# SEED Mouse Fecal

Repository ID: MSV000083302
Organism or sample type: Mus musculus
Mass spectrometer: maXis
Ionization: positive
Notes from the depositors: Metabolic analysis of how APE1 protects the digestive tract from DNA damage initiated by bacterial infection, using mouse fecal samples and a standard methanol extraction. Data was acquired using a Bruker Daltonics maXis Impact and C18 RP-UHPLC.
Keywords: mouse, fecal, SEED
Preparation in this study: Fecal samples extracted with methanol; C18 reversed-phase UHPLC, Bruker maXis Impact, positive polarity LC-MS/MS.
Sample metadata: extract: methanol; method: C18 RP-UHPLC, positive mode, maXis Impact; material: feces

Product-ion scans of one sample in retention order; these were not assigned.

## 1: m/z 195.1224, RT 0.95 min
# mass/charge|Intensity
121.0286|100
120.0441|45
92.0502|16
135.0453|13
107.0487|11
91.0538|10
136.0751|8
122.0351|7
93.0338|7
65.0410|7
119.0512|5
111.0423|5
137.0615|4
110.0715|4

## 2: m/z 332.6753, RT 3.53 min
# mass/charge|Intensity
210.1268|100
120.0802|47
103.0544|18
211.1306|13
156.0803|11
196.1091|9
131.0478|9
121.0822|8
225.1381|7
310.1541|6
107.0495|6
198.1267|6
130.0634|5
236.1091|5

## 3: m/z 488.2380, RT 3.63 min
# mass/charge|Intensity
166.0490|100
138.0543|26
122.0596|19
488.2376|18
108.0444|11
295.1643|11
86.0966|10
120.0797|9
167.0519|9
170.1162|8
127.0863|7
159.0911|7
126.0538|7
258.1601|4

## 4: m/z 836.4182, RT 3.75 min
# mass/charge|Intensity
730.3450|100
730.8397|79
169.1326|65
185.1630|45
731.3464|39
197.1277|38
261.1559|30
213.1582|26
159.0911|25
723.8384|25
326.1676|24
571.2725|23
86.0957|23
244.1262|22

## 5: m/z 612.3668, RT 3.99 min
# mass/charge|Intensity
157.1330|100
242.1484|74
185.1268|44
227.1012|36
86.0967|35
318.1752|28
270.1793|28
171.1113|25
340.1859|25
327.2374|22
355.2325|21
120.0804|17
341.2151|17
431.2585|16

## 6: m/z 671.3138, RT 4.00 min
# mass/charge|Intensity
341.2156|100
242.1489|73
215.1371|65
177.0536|59
159.0911|49
214.1531|36
229.1526|36
120.0801|33
454.2989|28
323.2076|28
209.0786|25
136.0743|24
86.0962|21
342.2203|20

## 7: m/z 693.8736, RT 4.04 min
# mass/charge|Intensity
199.1793|100
227.1736|52
86.0960|40
466.7354|22
200.1832|14
226.1157|14
283.1381|14
537.2491|13
691.2806|12
368.2264|11
396.2219|10
228.1772|9
467.2371|9
260.1062|9

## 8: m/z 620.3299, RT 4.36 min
# mass/charge|Intensity
206.1162|100
540.0022|75
454.2674|73
277.1894|73
472.2778|52
455.2661|27
477.9878|25
558.0144|22
620.3287|21
473.2809|18
393.9676|16
475.9916|15
250.1056|14
278.1928|13

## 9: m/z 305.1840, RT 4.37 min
# mass/charge|Intensity
290.2093|100
262.2152|23
180.1004|19
179.1288|17
136.0745|13
122.0595|9
192.1375|9
291.2142|9
123.0664|6
178.1220|4
206.1523|3
137.0816|3
150.0909|2
289.2260|2

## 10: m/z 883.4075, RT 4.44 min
# mass/charge|Intensity
617.2451|100
323.0894|75
439.1832|48
618.2488|38
589.2507|20
324.0931|18
422.1562|16
315.1316|16
440.1865|14
493.1951|13
883.4039|10
615.2291|9
437.1673|9
619.2512|8

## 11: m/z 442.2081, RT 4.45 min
# mass/charge|Intensity
137.0585|100
323.0885|48
250.1417|45
353.2422|23
439.1849|23
422.1561|22
369.2361|21
177.0533|21
267.1653|19
201.0515|19
439.2639|19
157.0987|17
324.0911|17
138.0607|17

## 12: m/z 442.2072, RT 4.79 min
# mass/charge|Intensity
137.0583|100
308.0661|37
351.0829|24
138.0613|13
422.1586|9
439.1835|9
250.1407|9
151.0727|9
247.1205|8
309.0673|7
177.0521|7
352.0881|7
267.1684|6
440.1889|5

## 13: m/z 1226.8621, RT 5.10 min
# mass/charge|Intensity
373.2712|100
391.2816|69
355.2608|53
374.2747|26
392.2852|18
356.2640|14
817.5759|12
818.5789|6
337.2509|5
375.2780|4
393.2882|3

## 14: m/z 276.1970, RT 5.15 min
# mass/charge|Intensity
201.0444|100
219.0551|31
163.1464|11
173.0504|9
95.0848|7
81.0694|6
121.0992|6
97.1004|5
107.0847|4
202.0482|4
135.1146|3
220.0557|3
109.1002|3
97.0639|3

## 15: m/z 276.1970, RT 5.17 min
# mass/charge|Intensity
201.0445|100
219.0550|31
173.0499|9
202.0479|7
95.0856|3
81.0676|2

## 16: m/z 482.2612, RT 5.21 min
# mass/charge|Intensity
335.1871|100
176.1054|73
289.1884|65
317.1772|59
353.1973|47
188.1421|34
158.0948|29
290.1916|19
169.1309|17
336.1892|16
86.0959|16
245.1637|14
160.0739|14
318.1790|13

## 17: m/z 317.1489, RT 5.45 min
# mass/charge|Intensity
180.0998|100
204.0315|30
206.0471|20
222.0433|18
181.1023|17
240.0510|16
224.0555|16
138.0899|12
120.0790|11
134.0964|7
123.0796|7
147.1155|6
242.0690|5
124.0734|5

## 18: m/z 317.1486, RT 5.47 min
# mass/charge|Intensity
180.0996|100
206.0466|35
242.0659|21
222.0421|19
204.0311|19
224.0573|16
240.0524|11
124.0750|11
181.1044|10
138.0893|9
123.0796|7
120.0779|6
121.0876|5
258.0625|4

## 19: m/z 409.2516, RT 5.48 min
# mass/charge|Intensity
409.2523|100
126.0207|21
180.0987|17
133.0991|15
107.0845|14
189.1640|12
119.0843|11
123.0795|9
121.0984|9
131.0822|8
155.1049|8
147.1181|8
175.1104|7
164.0750|7

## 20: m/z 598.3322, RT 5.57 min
# mass/charge|Intensity
162.0531|100
208.0580|48
190.0475|43
163.0559|11
209.0617|6
146.0575|5
191.0508|5
355.2607|5
180.0999|4
555.2610|2

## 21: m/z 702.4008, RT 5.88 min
# mass/charge|Intensity
333.1779|100
334.1801|27
474.2559|11
287.1731|11
587.3406|5
116.0695|5
229.1515|4
475.2570|4
446.2623|3
288.1755|3
402.2344|2
243.1456|2
335.1835|2
86.0954|2

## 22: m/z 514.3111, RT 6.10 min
# mass/charge|Intensity
124.0379|100
184.0711|75
104.1059|15
514.3109|8
355.2597|6
125.0410|6
124.9979|5
86.0955|4
162.1095|3
500.3076|3
337.2496|2
185.0738|2
496.3037|2

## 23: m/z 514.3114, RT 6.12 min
# mass/charge|Intensity
184.0712|100
124.0380|62
104.1060|28
124.9977|9
514.3135|6
86.0960|5
500.3123|4
162.1107|4
355.2592|3
511.2959|3
125.0422|3
137.0553|2
185.0754|2
258.1071|2

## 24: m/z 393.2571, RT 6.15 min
# mass/charge|Intensity
393.2573|100
159.1126|11
145.1007|11
199.1492|9
133.0997|9
355.2626|8
131.0863|8
109.1000|7
171.1141|7
123.1154|6
213.1614|6
121.0995|6
197.1288|6
121.0624|6

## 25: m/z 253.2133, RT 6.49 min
# mass/charge|Intensity
253.2132|100
197.1505|20
81.0682|11
109.0623|9
135.0800|9
183.1360|9
195.1350|8
93.0687|8
193.0858|7
95.0853|7
195.0949|7
97.0273|6
111.0803|6
205.1210|5

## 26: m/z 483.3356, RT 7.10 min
# mass/charge|Intensity
341.3000|100
483.3383|69
342.3043|35
310.3079|18
123.0393|12
481.3197|11
237.1068|10
109.0985|9
195.0976|8
181.0801|7
123.0762|7
277.1363|6
161.1297|6
139.0754|6

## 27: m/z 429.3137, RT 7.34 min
# mass/charge|Intensity
429.3132|100
165.0886|15
311.2893|4
137.0945|2
223.0914|2
109.1003|2
123.0788|2
197.0756|1
137.0558|1
181.0795|1
193.0817|1
95.0860|1
123.0399|1
97.0626|1

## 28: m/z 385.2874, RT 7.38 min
# mass/charge|Intensity
385.2863|100
183.0614|15
123.0405|13
255.1168|11
109.0991|9
121.0615|8
197.0760|6
237.1074|6
121.0983|5
383.1940|5
123.1129|5
193.0800|5
107.0850|5
295.1468|5

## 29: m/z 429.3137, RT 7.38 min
# mass/charge|Intensity
165.0888|100
429.3124|38
311.2930|13
166.0931|12
85.0279|10
123.0407|7
137.0927|5
163.0733|5
135.1160|4
95.0852|4
133.0974|4
205.1170|4
149.1281|4
312.2939|3

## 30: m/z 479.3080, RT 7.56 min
# mass/charge|Intensity
479.3077|100
123.0387|31
165.0860|21
197.0762|16
137.0573|13
179.1058|11
477.3405|11
251.1234|10
121.0606|10
195.0936|10
107.0863|9
293.1307|9
123.0794|9
447.3401|9

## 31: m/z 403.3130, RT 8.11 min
# mass/charge|Intensity
403.3118|100
123.0393|32
255.1176|19
183.0596|18
197.0734|17
109.0994|12
137.0546|12
401.2957|10
109.0630|9
219.0982|9
123.0777|9
153.0497|8
179.0672|8
181.0788|7

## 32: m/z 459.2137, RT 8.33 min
# mass/charge|Intensity
123.0403|100
165.0879|57
137.0554|51
181.0806|43
179.0671|42
237.1052|33
197.0746|32
255.1154|32
195.0947|29
251.1227|23
269.1318|22
183.0610|22
123.0785|22
209.0744|21

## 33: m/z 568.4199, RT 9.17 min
# mass/charge|Intensity
145.0981|100
175.1458|55
157.0987|54
476.3577|52
119.0831|52
159.1154|49
209.1290|47
147.1145|47
171.1133|45
173.1295|44
121.0994|42
123.0395|39
135.1135|38
187.1434|38

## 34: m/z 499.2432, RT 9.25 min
# mass/charge|Intensity
123.0392|100
181.0806|52
137.0558|38
255.1160|33
237.1060|30
197.0736|26
295.1453|24
195.0959|24
223.0912|22
179.0645|21
499.2505|20
251.1211|20
497.2638|20
193.0830|19

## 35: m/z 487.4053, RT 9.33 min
# mass/charge|Intensity
487.4055|100
485.3880|12
123.0403|9
209.0759|6
223.0905|6
237.1074|5
197.0755|5
181.0819|4
137.0536|3
221.1128|2
211.0921|2
235.1273|2
109.0992|2
99.0429|2

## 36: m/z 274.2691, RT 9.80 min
# mass/charge|Intensity
274.2684|100
256.2601|12
254.2402|11
88.0760|8
93.0690|7
123.0782|7
230.1293|6
70.0658|5
137.0912|5

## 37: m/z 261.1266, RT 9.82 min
# mass/charge|Intensity
261.1253|100
164.1030|6
81.0677|5
161.0901|5
206.1128|5
123.0777|5

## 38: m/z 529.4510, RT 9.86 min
# mass/charge|Intensity
529.4498|100
527.4344|13
123.0389|11
197.0738|5
209.0737|5
137.0553|4
193.0789|4
181.0815|4
527.3882|4
267.1136|4
255.1158|3
253.1003|3
223.0907|3
179.0646|2

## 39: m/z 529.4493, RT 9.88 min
# mass/charge|Intensity
529.4503|100
123.0390|15
527.4333|14
181.0797|9
255.1155|7
197.0735|7
137.0546|7
267.1156|6
195.0956|6
179.0634|5
237.1060|5
209.0743|5
97.0625|4
193.0812|4

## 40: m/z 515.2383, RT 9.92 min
# mass/charge|Intensity
123.0399|100
237.1041|56
197.0745|51
195.0954|50
181.0797|49
137.0536|38
255.1157|34
256.2578|31
253.0999|27
211.0896|24
251.1210|24
183.0585|23
165.0477|22
269.1305|21

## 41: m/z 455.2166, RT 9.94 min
# mass/charge|Intensity
123.0394|100
209.0733|68
137.0532|47
193.0777|37
165.0472|37
237.1050|37
195.0949|37
295.1442|36
181.0793|33
121.0600|30
223.0901|28
255.1136|28
453.1947|27
197.0720|26

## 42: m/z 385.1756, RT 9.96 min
# mass/charge|Intensity
255.1131|100
123.0396|99
183.0594|47
137.0538|34
197.0726|33
237.1073|31
121.0600|24
385.1776|23
223.0876|19
195.0960|19
181.0802|16
256.1187|16
253.0967|16
253.1366|16

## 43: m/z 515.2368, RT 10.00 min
# mass/charge|Intensity
123.0389|100
209.0732|49
181.0796|49
255.1166|44
197.0744|40
137.0555|38
237.1072|36
195.0953|32
211.0878|27
253.0989|27
325.1550|26
251.1214|25
223.0891|24
239.0845|22

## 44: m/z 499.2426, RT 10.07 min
# mass/charge|Intensity
123.0388|100
181.0800|75
197.0737|61
137.0547|54
237.1050|50
195.0962|49
193.0798|45
209.0726|42
223.0878|40
255.1134|38
177.0845|38
295.1459|33
179.0642|33
253.0978|32

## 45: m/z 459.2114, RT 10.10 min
# mass/charge|Intensity
123.0393|100
137.0540|59
181.0804|56
255.1162|51
197.0743|48
183.0575|31
209.0749|31
251.1221|29
165.0494|28
211.0896|27
195.0952|27
179.0626|25
237.1031|25
295.1425|20

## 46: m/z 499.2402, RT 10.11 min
# mass/charge|Intensity
123.0392|100
181.0796|47
237.1051|45
137.0549|35
255.1148|35
195.0940|33
223.0897|32
221.1103|29
295.1451|28
197.0740|27
209.0727|26
179.0635|25
193.0795|24
177.0842|24

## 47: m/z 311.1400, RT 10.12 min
# mass/charge|Intensity
181.0798|100
123.0385|30
183.0591|25
123.0771|22
121.0602|21
309.1597|20
221.1095|19
179.0622|17
253.1355|17
309.1233|16
251.1197|15
137.0541|14
138.0608|13
223.0892|11

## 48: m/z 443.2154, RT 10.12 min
# mass/charge|Intensity
123.0392|100
181.0798|66
255.1153|66
197.0745|56
237.1040|53
183.0587|44
137.0548|40
443.2158|33
295.1453|32
179.0643|30
195.0937|29
179.1004|29
311.1401|28
221.1111|28

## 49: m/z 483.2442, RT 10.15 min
# mass/charge|Intensity
123.0393|100
209.0741|61
237.1053|54
181.0797|53
195.0942|44
197.0743|37
137.0536|35
193.0795|35
483.2415|35
121.0595|34
221.1109|34
295.1460|34
179.1012|33
235.1232|33

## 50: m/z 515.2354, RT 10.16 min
# mass/charge|Intensity
123.0390|100
181.0792|83
197.0741|64
137.0537|55
255.1141|55
237.1052|49
267.1137|39
209.0735|39
195.0951|37
513.2540|35
253.1004|31
193.0792|31
251.1194|30
271.1080|30

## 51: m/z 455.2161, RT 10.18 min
# mass/charge|Intensity
123.0394|100
209.0721|65
193.0795|48
137.0546|47
267.1160|42
197.0750|38
237.1032|37
255.1136|36
179.0623|32
181.0779|32
323.1391|29
295.1442|28
211.0901|27
265.0988|27

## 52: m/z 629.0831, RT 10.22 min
# mass/charge|Intensity
629.0819|100
627.5201|20
123.0396|12
329.1507|10
237.1063|8
181.0807|8
137.0555|7
255.1165|7
195.0965|7
197.0742|6
209.0754|6
193.0797|5
313.1577|5
253.0992|5

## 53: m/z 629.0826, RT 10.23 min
# mass/charge|Intensity
629.0826|100
627.5206|19
329.1508|16
123.0391|11
255.1169|10
137.0545|8
181.0788|7
197.0754|7
237.1082|7
211.0884|7
325.1570|6
313.1554|5
251.1206|5
267.1189|5

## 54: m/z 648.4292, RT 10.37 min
# mass/charge|Intensity
648.4293|100
329.1512|12
123.0390|10
197.0745|6
181.0795|6
137.0552|6
645.5304|5
255.1169|5
341.1521|5
209.0746|4
585.5065|4
389.2447|3
195.0970|3
211.0906|3

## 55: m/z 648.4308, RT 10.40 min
# mass/charge|Intensity
648.4293|100
329.1494|8
123.0391|6
197.0744|5
137.0556|5
181.0810|5
341.1488|4
645.5292|4
255.1169|4
211.0904|3
209.0748|3
195.0943|3
237.1060|3
193.0817|2

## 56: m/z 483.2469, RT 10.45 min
# mass/charge|Intensity
123.0394|100
237.1052|74
181.0806|63
137.0548|39
209.0764|36
195.0952|34
481.2538|34
277.1357|32
193.0789|30
197.0739|28
255.1136|27
295.1475|26
179.0663|26
235.1270|25

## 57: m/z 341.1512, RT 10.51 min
# mass/charge|Intensity
209.0746|100
183.0598|72
123.0402|53
181.0820|32
341.1499|31
193.0819|21
123.0802|19
255.1174|18
211.0909|17
137.0547|15
223.0938|14
165.0486|13
235.1257|12
339.1643|11

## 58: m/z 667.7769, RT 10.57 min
# mass/charge|Intensity
667.7759|100
123.0401|4
197.0752|4
447.2875|3
181.0815|3
255.1154|3
137.0541|2
329.1533|2
467.3031|2
311.1405|2
195.0955|2
253.1001|2
438.2812|2
237.1038|2

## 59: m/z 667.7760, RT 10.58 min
# mass/charge|Intensity
667.7756|100
123.0399|5
438.2807|3
137.0543|3
409.2591|3
197.0737|3
181.0804|3
255.1153|3
295.1461|2
329.1508|2
193.0811|2
195.0949|2
183.0593|2
253.1007|2

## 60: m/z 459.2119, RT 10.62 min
# mass/charge|Intensity
123.0394|100
255.1142|69
181.0797|54
137.0541|49
197.0759|41
457.3423|34
237.1063|31
195.0953|28
183.0592|26
165.0488|25
269.1303|25
251.1193|23
329.1523|23
193.0787|21

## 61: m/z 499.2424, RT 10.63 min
# mass/charge|Intensity
123.0393|100
181.0788|49
237.1043|47
255.1145|34
223.0917|33
137.0544|33
195.0951|32
295.1476|31
209.0754|30
253.0989|30
197.0742|29
183.0604|24
221.1105|24
179.0664|23

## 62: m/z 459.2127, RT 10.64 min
# mass/charge|Intensity
123.0392|100
255.1138|77
197.0744|67
181.0801|59
137.0548|47
183.0607|34
269.1310|33
193.0792|33
195.0954|30
457.3376|28
251.1210|27
121.0607|27
253.1350|25
267.1140|24

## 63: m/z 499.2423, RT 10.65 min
# mass/charge|Intensity
123.0393|100
181.0794|63
237.1043|57
253.0982|38
193.0806|36
295.1468|35
137.0540|34
209.0742|32
195.0963|32
197.0733|31
221.1110|30
255.1162|30
183.0586|27
179.0636|27

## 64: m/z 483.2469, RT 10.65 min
# mass/charge|Intensity
123.0388|100
237.1054|70
181.0792|59
295.1477|51
223.0900|48
481.2357|41
179.0636|39
137.0543|36
195.0954|34
277.1370|34
193.0800|34
251.1205|31
121.0594|31
209.0749|30

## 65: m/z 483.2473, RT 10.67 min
# mass/charge|Intensity
123.0395|100
181.0798|80
237.1057|59
209.0744|43
195.0934|41
235.1246|40
295.1467|38
179.0637|36
481.2373|35
193.0780|34
197.0743|32
483.2478|29
255.1175|29
351.1719|28

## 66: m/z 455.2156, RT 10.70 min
# mass/charge|Intensity
123.0390|100
209.0750|67
137.0547|49
181.0796|40
195.0941|35
183.0577|35
121.0609|34
193.0807|33
237.1051|33
179.0648|31
197.0748|29
255.1156|25
453.1979|25
455.2188|24

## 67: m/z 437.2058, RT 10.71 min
# mass/charge|Intensity
123.0396|100
193.0803|51
209.0739|39
237.1043|38
267.1160|36
435.2272|35
235.1241|34
435.2961|32
437.2085|32
181.0794|31
435.2583|30
137.0558|27
251.1197|24
195.0953|23

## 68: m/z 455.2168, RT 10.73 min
# mass/charge|Intensity
123.0389|100
209.0735|62
181.0794|56
193.0796|44
137.0549|40
195.0944|38
197.0743|37
237.1051|36
255.1147|36
325.1572|31
251.1177|30
267.1159|29
183.0595|29
295.1465|24

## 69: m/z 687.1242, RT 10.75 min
# mass/charge|Intensity
687.1222|100
329.1497|8
685.4249|6
123.0395|6
255.1160|5
237.1066|5
197.0748|5
685.5701|4
137.0547|4
181.0806|4
385.1762|3
209.0774|3
369.1843|3
195.0958|3

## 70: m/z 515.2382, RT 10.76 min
# mass/charge|Intensity
123.0393|100
181.0796|59
137.0548|54
237.1059|52
255.1152|48
209.0748|48
197.0745|48
195.0952|40
193.0795|34
211.0891|34
295.1457|33
179.0650|31
183.0560|31
223.0895|29

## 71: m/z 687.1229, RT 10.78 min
# mass/charge|Intensity
687.1230|100
685.4257|5
329.1502|4
123.0393|4
197.0751|3
685.5607|3
137.0544|3
385.1754|3
255.1156|2
193.0800|2
380.2404|2
181.0793|2
341.1523|2
209.0721|2

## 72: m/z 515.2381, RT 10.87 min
# mass/charge|Intensity
123.0393|100
181.0802|69
137.0535|68
197.0733|60
255.1150|50
209.0733|46
267.1144|43
237.1046|39
195.0955|37
251.1211|34
177.0849|34
193.0782|28
183.0604|27
311.1394|27

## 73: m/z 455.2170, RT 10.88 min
# mass/charge|Intensity
123.0397|100
209.0743|97
181.0802|85
137.0552|69
197.0739|56
237.1060|53
193.0805|52
255.1169|44
121.0603|41
267.1131|40
235.1275|36
223.0882|34
195.0941|34
453.1959|34

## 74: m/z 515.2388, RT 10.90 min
# mass/charge|Intensity
123.0394|100
181.0811|56
137.0543|51
197.0755|48
209.0749|47
195.0960|38
255.1158|36
513.2569|30
237.1048|30
179.1009|28
121.0609|26
211.0910|26
193.0788|25
183.0590|24

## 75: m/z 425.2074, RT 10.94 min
# mass/charge|Intensity
123.0391|100
237.1053|86
223.0886|56
423.2264|51
193.0795|50
195.0956|46
181.0788|46
209.0736|45
423.1968|44
163.0698|41
183.0596|40
425.2057|38
121.0592|38
277.1376|36

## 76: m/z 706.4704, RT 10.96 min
# mass/charge|Intensity
706.4701|100
123.0387|6
329.1529|5
255.1138|4
181.0807|4
389.2439|3
137.0561|3
197.0755|3
403.1873|3
211.0907|3
325.1559|3
385.1767|3
387.1900|3
341.1506|2

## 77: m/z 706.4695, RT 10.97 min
# mass/charge|Intensity
706.4703|100
123.0392|6
197.0748|4
329.1528|4
255.1150|4
181.0801|4
137.0545|4
387.1917|3
195.0940|3
403.1855|3
209.0760|2
385.1755|2
467.3037|2
193.0790|2

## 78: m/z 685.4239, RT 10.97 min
# mass/charge|Intensity
685.4235|100
123.0396|2
329.1534|2
181.0805|1
137.0536|1
195.0957|1
197.0737|1
267.1170|1
255.1161|1
209.0725|1
369.1817|1
237.1047|1
381.1823|1
253.1010|1

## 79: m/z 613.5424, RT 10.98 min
# mass/charge|Intensity
613.5404|100
123.0394|19
181.0801|14
329.1528|13
197.0742|13
137.0545|11
255.1154|10
209.0757|10
237.1048|9
195.0962|9
313.1570|8
311.1398|8
193.0795|7
253.0979|7

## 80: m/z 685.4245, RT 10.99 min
# mass/charge|Intensity
685.4238|100
123.0392|2
329.1512|1
255.1158|1
181.0812|1
197.0751|1
195.0959|1
137.0542|1
209.0733|1
237.1041|1
683.6000|1
267.1134|1

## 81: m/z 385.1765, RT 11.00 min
# mass/charge|Intensity
255.1157|100
123.0397|62
183.0599|47
181.0802|34
237.1052|23
121.0593|20
179.0624|20
197.0733|19
179.1004|15
385.1783|15
137.0565|15
223.0888|15
125.0185|14
195.0936|14

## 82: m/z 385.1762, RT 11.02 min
# mass/charge|Intensity
255.1152|100
123.0391|61
183.0597|58
181.0799|50
121.0599|32
197.0751|31
237.1055|26
179.0653|21
383.1984|19
209.0731|18
223.0911|18
295.1479|17
195.0953|16
179.1007|15

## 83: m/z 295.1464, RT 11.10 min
# mass/charge|Intensity
237.1045|100
179.0651|48
123.0396|33
295.1475|29
293.1301|28
293.1648|23
207.0954|19
221.1125|17
223.0917|17
123.0794|12
235.1291|11
238.1093|10
179.1035|10
196.0991|8

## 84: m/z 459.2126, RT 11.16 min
# mass/charge|Intensity
123.0393|100
255.1149|80
181.0796|74
197.0764|48
137.0546|43
183.0610|41
237.1061|34
195.0964|33
165.0494|32
457.3350|29
209.0762|27
457.2329|27
179.0628|26
223.0911|25

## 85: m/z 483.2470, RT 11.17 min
# mass/charge|Intensity
123.0395|100
181.0802|71
237.1060|69
295.1452|48
137.0540|48
209.0741|48
481.2328|44
223.0897|43
255.1162|43
483.2500|42
235.1266|40
193.0790|38
165.0501|34
197.0739|31

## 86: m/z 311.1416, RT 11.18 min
# mass/charge|Intensity
181.0794|100
183.0594|52
123.0383|48
311.1425|35
309.1624|34
309.1245|34
251.1216|32
237.1050|29
121.0602|23
253.1369|21
165.0483|16
179.0632|15
163.0720|12
182.0804|12

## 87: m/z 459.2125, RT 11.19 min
# mass/charge|Intensity
123.0396|100
137.0563|60
197.0751|56
255.1157|55
181.0807|46
269.1317|29
195.0964|28
183.0596|27
251.1220|26
457.2329|26
271.1105|23
329.1524|23
179.0640|23
459.2114|20

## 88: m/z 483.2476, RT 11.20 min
# mass/charge|Intensity
123.0402|100
237.1059|74
181.0799|43
195.0960|41
481.2337|38
483.2502|34
255.1175|34
137.0540|33
179.0650|33
209.0744|33
197.0751|32
295.1481|32
277.1351|31
235.1261|29

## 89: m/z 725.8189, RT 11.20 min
# mass/charge|Intensity
725.8182|100
685.4266|11
123.0398|6
686.4282|5
137.0537|4
255.1164|4
329.1522|4
237.1059|3
197.0765|3
209.0756|3
380.2390|3
181.0795|2
223.0894|2
179.0648|2

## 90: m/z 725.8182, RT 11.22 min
# mass/charge|Intensity
725.8186|100
685.4272|8
123.0392|4
686.4282|4
197.0746|2
237.1065|2
329.1503|2
181.0801|2
311.1423|2
223.0927|2
211.0901|2
295.1480|2
137.0552|2
209.0750|2

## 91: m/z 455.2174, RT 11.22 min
# mass/charge|Intensity
123.0399|100
209.0752|65
181.0801|49
137.0546|43
193.0805|41
183.0598|36
267.1137|35
195.0960|35
223.0906|33
255.1162|33
251.1207|30
121.0603|27
237.1061|27
179.0648|27
